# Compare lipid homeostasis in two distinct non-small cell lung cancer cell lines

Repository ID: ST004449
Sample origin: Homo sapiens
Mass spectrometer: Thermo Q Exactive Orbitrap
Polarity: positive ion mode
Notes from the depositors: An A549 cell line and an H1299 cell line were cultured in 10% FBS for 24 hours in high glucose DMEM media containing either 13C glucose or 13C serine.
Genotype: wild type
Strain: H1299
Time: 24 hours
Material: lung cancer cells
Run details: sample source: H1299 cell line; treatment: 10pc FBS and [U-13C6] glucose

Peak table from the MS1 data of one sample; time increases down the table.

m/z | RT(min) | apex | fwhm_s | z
572.5650 | 11.49 | 5.4e5 | 6 | -
568.5515 | 11.49 | 4.2e5 | 7 | -
571.5615 | 11.49 | 3.9e5 | 6 | -
573.5684 | 11.49 | 3.4e5 | 6 | -
569.5549 | 11.49 | 3.3e5 | 6 | -
827.5534 | 11.49 | 3.3e5 | 14 | 1
554.5047 | 11.49 | 3.1e5 | 6 | -
842.5370 | 11.49 | 3.0e5 | 8 | 1
566.5449 | 11.49 | 6.3e5 | 7 | 1
559.5215 | 11.49 | 5.2e5 | 7 | -
574.5717 | 11.49 | 5.0e5 | 7 | 1
570.5582 | 11.49 | 4.5e5 | 7 | -
552.4981 | 11.50 | 9.6e5 | 7 | 1
576.5783 | 11.50 | 3.4e5 | 7 | 1
716.2295 | 11.54 | 1.6e6 | 6 | 1
765.5121 | 11.56 | 7.1e5 | 6 | 1
760.5571 | 11.57 | 1.7e6 | 6 | 1
775.4550 | 11.58 | 3.9e5 | 5 | 2
747.5403 | 11.59 | 3.5e5 | 9 | 1
834.5942 | 11.59 | 3.4e5 | 6 | 1
846.6344 | 11.59 | 3.1e5 | 6 | 1
843.5153 | 11.61 | 9.1e5 | 14 | 1
734.4968 | 11.62 | 9.9e5 | 12 | -
803.5223 | 11.62 | 5.8e5 | 7 | 1
849.5354 | 11.62 | 5.2e5 | 14 | -
737.5067 | 11.62 | 3.9e5 | 9 | 1
809.5425 | 11.62 | 3.7e5 | 7 | 1
868.6146 | 11.62 | 3.5e5 | 9 | -
744.5303 | 11.62 | 3.2e5 | 10 | -
745.5338 | 11.62 | 3.0e5 | 10 | -
746.5372 | 11.63 | 3.1e5 | 12 | -
600.5870 | 11.64 | 8.1e5 | 6 | -
601.5903 | 11.64 | 5.2e5 | 6 | -
604.6003 | 11.64 | 4.9e5 | 6 | 1
735.5003 | 11.64 | 4.3e5 | 11 | -
767.5956 | 11.64 | 3.5e5 | 8 | 1
588.5469 | 11.65 | 3.0e6 | 6 | -
592.5602 | 11.65 | 2.1e6 | 6 | 1
587.5436 | 11.65 | 1.7e6 | 6 | -
580.5200 | 11.65 | 1.6e6 | 6 | 1
